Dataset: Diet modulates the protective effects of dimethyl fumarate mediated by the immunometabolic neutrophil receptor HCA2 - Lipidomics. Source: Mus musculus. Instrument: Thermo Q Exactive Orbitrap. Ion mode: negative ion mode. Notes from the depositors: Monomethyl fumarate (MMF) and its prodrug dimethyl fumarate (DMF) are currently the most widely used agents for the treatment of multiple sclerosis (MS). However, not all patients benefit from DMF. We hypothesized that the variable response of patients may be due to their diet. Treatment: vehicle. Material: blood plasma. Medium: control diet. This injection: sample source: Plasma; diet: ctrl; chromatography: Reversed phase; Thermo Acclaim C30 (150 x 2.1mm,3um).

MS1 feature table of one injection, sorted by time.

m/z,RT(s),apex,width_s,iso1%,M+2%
518.362,323,4.2e4,8,-,-
582.415,325,2.0e5,11,34,-
422.307,325,9.0e4,7,-,-
509.331,325,7.0e4,13,31,-
1055.695,325,4.5e4,12,-,-
1137.694,325,3.1e4,7,-,-
591.464,327,3.2e4,10,-,-
494.363,330,2.7e5,10,28,-
463.323,330,6.8e4,8,28,-
480.309,330,4.3e4,24,-,-
698.478,330,3.4e4,10,53,-
864.624,331,8.2e4,10,65,23
615.431,333,3.4e4,10,-,-
427.322,335,6.3e4,9,-,-
650.442,335,4.0e4,9,43,-
734.506,335,3.3e4,7,-,-
862.583,337,3.2e4,9,-,-
818.557,339,1.0e5,19,-,-
851.629,341,3.7e5,12,60,-
578.314,341,1.6e5,8,-,-
765.286,341,1.2e5,10,-,-
605.407,342,5.4e5,10,43,13
561.324,342,3.0e5,12,-,-
588.431,342,1.8e5,15,-,-
897.636,342,1.8e5,15,76,-
556.380,342,1.7e5,8,-,-
629.311,342,1.5e5,6,-,-
1076.457,344,2.1e5,9,-,-
923.507,344,1.7e5,15,-,-
461.307,344,1.0e5,13,-,-
629.960,344,7.8e4,17,-,-
940.482,346,6.0e5,11,49,-
872.495,346,5.0e5,9,48,-
1008.469,346,3.5e5,9,89,-
821.498,346,2.0e5,9,-,-
794.480,346,1.6e5,10,-,-
656.886,346,1.4e5,88,-,-
578.869,346,1.0e5,15,-,-
842.557,346,9.0e4,17,-,-
632.924,346,8.8e4,17,-,-
700.913,346,7.0e4,17,-,-
315.042,349,4.0e5,15,-,-
361.164,349,2.7e5,11,-,-
293.176,349,2.7e5,14,-,-
588.898,349,2.7e5,19,-,-
520.911,349,2.4e5,16,-,-
325.184,349,1.7e5,14,-,-
615.945,349,1.6e5,17,-,-
339.200,349,1.4e5,17,-,-
534.927,349,1.1e5,17,-,-
342.000,349,1.1e5,15,-,-
751.920,349,7.6e4,19,-,-
590.447,352,3.4e5,17,29,-
590.420,352,3.0e5,10,-,-
650.440,352,2.4e5,9,50,-
1342.748,352,1.5e5,9,-,-
452.923,352,1.1e5,9,-,-
865.504,354,1.0e5,10,-,-
780.547,354,7.1e4,8,-,-
624.426,356,5.5e5,12,33,-
564.404,356,4.7e5,12,34,8
619.423,356,8.9e4,12,47,-
760.401,356,7.5e4,10,-,-
971.627,356,6.5e4,8,58,-
896.377,356,4.8e4,10,-,-
964.365,356,4.0e4,14,-,-
339.327,356,3.2e4,11,-,-
828.389,358,4.6e4,11,-,-
901.548,358,3.8e4,10,-,-
593.407,358,3.7e4,8,-,-
693.417,358,3.1e4,11,-,-
1442.782,360,6.4e4,11,87,-
555.443,360,3.3e4,8,-,-
786.510,362,7.0e4,14,46,-
602.447,364,3.8e5,12,41,-
1368.766,364,1.2e5,14,77,39
655.423,365,1.6e5,10,45,-
536.389,365,9.5e4,13,35,-
806.563,365,4.8e4,7,-,-
490.358,365,4.7e4,7,-,-
604.376,365,3.2e4,11,-,-
560.436,367,3.6e5,9,35,-
879.506,367,5.3e4,10,51,-
1253.774,367,4.7e4,10,92,41
640.369,367,4.1e4,9,41,-
1243.747,367,3.3e4,8,92,-
590.447,368,1.4e5,9,38,-
866.557,368,9.6e4,19,59,-
469.782,368,7.0e4,8,-,-
366.869,368,3.9e4,8,-,-
352.854,368,3.7e4,14,-,-
572.436,368,3.6e4,11,-,-
842.557,370,1.1e5,15,52,-
848.535,370,4.6e4,9,-,-
780.547,372,2.2e5,10,50,17
841.504,372,6.3e4,14,77,-
806.500,372,3.9e4,17,60,-
669.361,374,7.3e4,9,33,-
820.572,374,6.2e4,13,35,-
783.354,374,5.4e4,9,-,-
605.407,374,5.0e4,12,46,-
873.324,374,4.2e4,8,-,-
868.570,374,3.8e4,33,-,-
579.391,376,5.7e5,9,41,9
601.373,376,2.0e5,9,30,-
855.504,376,1.2e5,9,55,-
647.379,376,5.9e4,9,41,-
818.556,376,5.8e4,26,-,-
705.520,376,5.2e4,9,32,-
805.336,376,5.2e4,8,-,-
808.426,376,3.6e4,8,-,-
737.349,376,3.3e4,9,-,-
762.509,377,1.3e5,11,49,13
1339.707,377,6.8e4,14,-,-
672.451,377,5.4e4,10,41,-
1004.190,377,5.2e4,9,-,-
1135.708,379,9.2e4,16,81,39
896.546,379,7.8e4,14,53,26
714.845,379,3.7e4,59,-,-
750.536,381,2.7e5,10,50,12
817.504,381,1.5e5,16,52,14
769.551,381,7.0e4,10,-,-
607.423,383,4.7e5,10,42,10
597.394,383,1.1e5,12,40,32
651.449,383,7.9e4,10,42,-
624.411,383,6.4e4,7,-,-
1119.715,384,3.2e5,9,87,30
619.422,384,2.0e5,9,48,-
1534.850,384,7.8e4,11,96,62
911.462,384,5.8e4,10,94,-
609.393,384,4.1e4,8,59,-
1356.765,386,2.8e5,11,60,33
662.465,386,8.7e4,9,38,17
903.465,386,7.7e4,13,80,-
1234.743,386,4.7e4,6,81,-
846.531,386,3.9e4,18,-,-
1492.740,386,3.7e4,6,88,-
586.452,386,3.4e4,17,-,-
770.555,386,3.4e4,24,-,-
796.514,386,3.1e4,15,73,-
616.462,387,2.1e5,12,48,7
1133.695,387,1.2e5,10,87,-
735.531,387,1.0e5,12,61,-
1424.753,387,4.6e4,9,103,-
1323.709,387,4.2e4,7,-,-
925.523,389,8.6e4,23,58,-
829.489,389,5.8e4,7,-,-
876.481,389,5.8e4,9,52,-
806.877,389,3.3e4,53,-,-
854.499,390,2.3e5,10,-,-
738.509,390,1.9e5,12,44,13
1388.791,390,1.9e5,9,57,28
782.499,390,6.1e4,14,46,-
675.509,390,4.2e4,12,-,-
731.536,390,3.6e4,17,-,-
1269.733,390,3.1e4,9,-,-
642.439,392,6.9e4,9,41,-
944.469,392,5.2e4,8,-,-
846.402,392,3.9e4,9,46,-
891.682,392,3.4e4,12,45,-
724.874,393,6.2e4,69,-,-
824.537,393,3.8e4,14,-,-
778.415,393,3.3e4,10,-,-
842.556,395,8.6e4,17,-,-
636.462,395,3.9e4,14,-,-
872.546,396,3.7e5,15,51,19
940.534,396,8.0e4,14,43,-
1008.521,396,4.8e4,15,-,-
1076.509,396,4.2e4,12,66,-
812.524,396,3.7e4,14,-,-
855.504,398,3.5e5,14,50,-
793.504,398,9.0e4,15,52,-
474.362,398,5.1e4,9,22,-
805.488,398,3.4e4,15,-,-
638.441,399,1.5e5,13,33,-
905.520,399,1.0e5,11,54,-
578.420,399,9.2e4,13,38,-
701.524,399,8.6e4,12,50,-
884.536,399,4.6e4,21,-,-
965.508,399,3.4e4,11,-,-
761.546,401,2.9e5,12,47,13
1470.811,401,1.6e5,10,81,45
829.533,401,5.0e4,12,62,-
1538.797,401,4.2e4,10,-,-
867.520,401,3.4e4,12,-,-
763.511,403,7.1e4,11,33,-
686.465,403,5.4e4,10,-,-
520.377,403,4.3e4,10,49,-
897.521,403,3.4e4,11,57,-
1305.753,404,2.1e5,9,71,27
1259.746,404,9.0e4,9,56,24
550.425,404,6.7e4,14,-,-
610.446,404,5.9e4,12,33,-
1373.741,404,5.6e4,9,101,-
1441.730,404,3.6e4,11,72,-
845.580,406,5.1e4,14,-,-
1058.537,406,3.8e4,9,79,-
922.562,407,3.7e5,11,55,19
831.503,407,3.7e5,13,40,-
901.546,407,7.4e4,12,53,-
1321.693,407,4.4e4,8,61,-
830.498,409,3.3e5,11,-,-
852.481,409,7.1e4,13,77,-
772.514,409,6.3e4,23,-,-
990.548,409,4.9e4,12,65,-
920.469,409,4.7e4,11,-,-
899.492,409,3.8e4,18,-,-
986.526,409,3.5e4,11,-,-
988.457,409,3.3e4,10,-,-
790.567,410,1.1e5,9,47,-
846.587,410,6.5e4,20,-,-
1324.457,410,4.9e4,8,-,-
1183.691,410,4.6e4,13,63,-
796.526,410,4.6e4,9,-,-
784.493,410,3.9e4,8,53,-
1460.435,410,3.6e4,8,-,-
860.543,410,3.3e4,13,-,-
730.509,410,3.1e4,8,-,-
616.462,412,2.5e5,13,42,-
611.409,412,2.0e5,9,36,37
665.464,412,1.5e5,9,53,-
769.503,412,9.9e4,19,49,16
522.392,412,9.4e4,10,-,-
638.425,412,6.6e4,8,-,-
593.122,412,4.4e4,8,-,-
1392.442,412,4.4e4,8,-,-
802.561,412,3.9e4,13,-,-
689.425,412,3.9e4,7,-,-
866.517,413,5.1e4,16,-,-
886.485,413,3.6e4,9,-,-
659.513,415,7.0e5,12,46,11
787.523,415,2.3e5,12,-,-
818.498,415,1.7e5,15,-,-
1127.458,415,1.1e5,9,69,-
958.505,415,1.1e5,13,59,-
815.629,415,9.4e4,10,46,-
1263.434,415,6.5e4,9,55,-
1094.479,415,6.4e4,7,-,-
1533.834,415,6.1e4,7,-,-
934.504,415,5.0e4,15,-,-
586.451,415,4.7e4,9,-,-
937.513,415,3.7e4,9,-,-
923.495,417,2.0e5,11,56,-
604.462,417,1.5e5,11,34,-
991.483,417,1.4e5,12,58,-
1059.469,417,1.2e5,12,59,-
1026.491,417,7.3e4,9,79,-
1195.443,417,6.4e4,10,-,-
1230.455,417,5.8e4,7,-,-
821.516,417,4.3e4,9,-,-
446.376,417,3.5e4,7,-,-
1516.836,419,2.1e5,12,79,39
762.507,419,1.6e5,16,-,-
890.517,419,1.3e5,13,58,-
866.556,419,8.8e4,13,-,-
1290.759,419,7.3e4,8,-,-
1177.755,419,4.8e4,7,-,-
892.532,420,5.8e5,14,50,15
832.539,420,5.3e5,8,49,-
960.519,420,5.1e5,13,40,18
1028.506,420,3.8e5,11,-,-
738.508,420,3.7e5,14,52,-
1096.494,420,2.8e5,11,39,-
1164.481,420,1.9e5,18,54,-
1232.467,420,1.6e5,10,-,-
900.526,420,1.5e5,10,-,-
968.512,420,1.4e5,10,68,-
1030.514,420,9.4e4,15,-,-
814.515,420,5.6e4,8,-,-
969.609,423,5.9e5,11,60,31
1189.755,423,4.3e5,11,71,-
1254.765,423,3.2e5,8,110,-
1229.746,423,1.8e5,8,-,-
806.497,423,1.8e5,14,-,-
1227.746,423,1.6e5,11,73,-
592.434,423,1.3e5,13,-,-
1238.777,423,1.1e5,11,-,-
962.608,423,9.3e4,8,-,-
344.004,423,5.2e4,19,-,-
1191.770,425,6.6e5,11,75,29
1506.753,425,5.3e5,13,79,33
1574.740,425,2.4e5,9,73,-
838.539,425,2.2e5,13,-,-
652.456,425,2.2e5,15,-,-
839.543,425,2.1e5,7,-,-
1170.509,425,1.9e5,13,58,-
1188.481,425,1.6e5,20,64,-
925.506,425,1.4e5,15,49,-
1238.495,425,1.3e5,13,-,-
819.565,425,1.2e5,11,72,-
1485.950,425,1.1e5,9,122,-
736.523,425,9.7e4,13,-,-
378.153,425,7.0e4,40,-,-
993.489,425,5.1e4,26,-,-
749.544,427,6.2e5,10,50,10
1034.535,427,5.6e5,11,38,15
984.519,427,5.3e5,17,56,-
831.502,427,3.8e5,10,44,21
1052.506,427,3.4e5,15,51,-
1102.523,427,3.0e5,13,59,-
1120.493,427,2.4e5,19,73,27
827.554,427,2.3e5,16,22,-
689.523,427,2.2e5,10,-,-
817.534,427,1.3e5,14,-,-
1618.084,427,1.2e5,11,-,-
735.521,427,1.2e5,11,-,-
1256.467,427,1.1e5,14,69,-
1099.502,427,1.0e5,19,-,-
862.561,427,9.7e4,10,-,-
1549.094,427,9.1e4,8,127,-
1354.782,427,8.7e4,11,-,-
1066.525,427,8.0e4,10,-,-
869.573,427,7.4e4,11,69,-
892.571,427,7.0e4,15,-,-
810.528,427,7.0e4,7,-,-
844.569,427,6.2e4,24,-,-
557.457,427,5.7e4,42,-,-
326.186,427,3.4e4,13,-,-
1446.100,430,1.5e5,9,-,-
1514.087,430,1.5e5,8,101,-
843.502,430,1.3e5,11,-,-
759.567,430,1.3e5,9,-,-
871.496,430,1.3e5,7,53,-
803.507,430,1.1e5,14,-,-
1685.065,430,1.1e5,13,84,-
762.540,430,1.1e5,11,-,-
789.575,430,1.0e5,11,-,-
1821.041,430,9.5e4,9,-,-
895.541,430,8.9e4,17,-,-
1167.491,430,7.7e4,19,67,-
1031.515,430,7.4e4,19,-,-
966.501,430,7.2e4,11,-,-
857.561,430,6.7e4,12,-,-
1129.517,430,5.4e4,13,-,-
906.502,430,5.3e4,15,-,-
1155.482,430,5.2e4,9,-,-
1017.499,432,4.7e5,13,72,18
1085.486,432,3.4e5,16,53,23
844.511,432,2.8e5,13,44,-
1153.473,432,2.3e5,14,-,-
748.513,432,2.0e5,20,32,-
1221.460,432,1.6e5,13,56,-
1235.687,432,1.2e5,9,-,-
1582.072,432,1.2e5,9,90,-
1289.448,432,1.1e5,17,75,-
939.483,432,1.0e5,13,-,-
842.555,432,9.9e4,15,58,-
963.527,432,9.4e4,11,-,-
1075.458,432,7.6e4,8,-,-
1357.434,432,6.5e4,25,-,-
1112.531,432,6.1e4,11,-,-
1011.482,432,4.7e4,12,-,-
1167.700,433,5.4e5,9,71,-
1474.827,433,4.4e5,9,87,40
794.498,433,3.4e5,9,39,-
1472.826,433,2.0e5,9,92,-
645.509,433,1.3e5,7,46,-
1542.813,433,1.0e5,9,87,-
924.576,433,9.5e4,9,-,-
1304.678,433,6.0e4,7,-,-
688.492,433,5.6e4,10,-,-
1151.705,436,4.1e5,12,61,20
1081.700,436,1.6e5,10,53,-
1219.691,436,8.9e4,10,-,-
782.495,436,6.1e4,10,-,-
866.517,438,1.7e5,13,57,-
1127.706,438,1.5e5,12,71,-
1287.742,438,1.5e5,10,63,-
873.671,438,1.1e5,15,-,-
1002.493,438,9.5e4,13,-,-
1070.479,438,7.7e4,7,56,-
762.507,439,2.6e5,12,53,-
1396.793,439,1.3e5,13,76,-
630.477,439,1.3e5,12,-,-
869.518,439,1.3e5,12,-,-
656.885,439,5.5e4,20,-,-
1206.458,439,4.0e4,12,-,-
724.872,439,3.4e4,20,-,-
760.492,442,5.3e5,10,55,-
810.507,442,1.9e5,10,43,-
828.480,442,1.3e5,10,47,26
1350.471,442,1.1e5,17,76,-
791.533,442,9.3e4,12,73,-
958.529,442,6.2e4,13,-,-
1138.473,442,5.8e4,28,-,-
964.455,442,5.2e4,10,-,-
1174.559,442,4.6e4,9,-,-
1078.522,444,6.8e5,15,66,24
818.555,444,4.9e5,13,48,-
1146.510,444,4.8e5,15,53,19
1214.497,444,3.2e5,15,56,29
1282.484,444,2.0e5,15,66,26
932.519,444,1.3e5,14,51,93
888.576,444,1.2e5,14,73,-
1068.493,444,1.1e5,15,43,57
1204.468,444,1.0e5,14,-,-
918.587,444,1.0e5,11,76,-
864.532,444,9.6e4,15,87,-
1773.107,444,9.5e4,9,-,-
1095.513,444,9.3e4,15,-,-
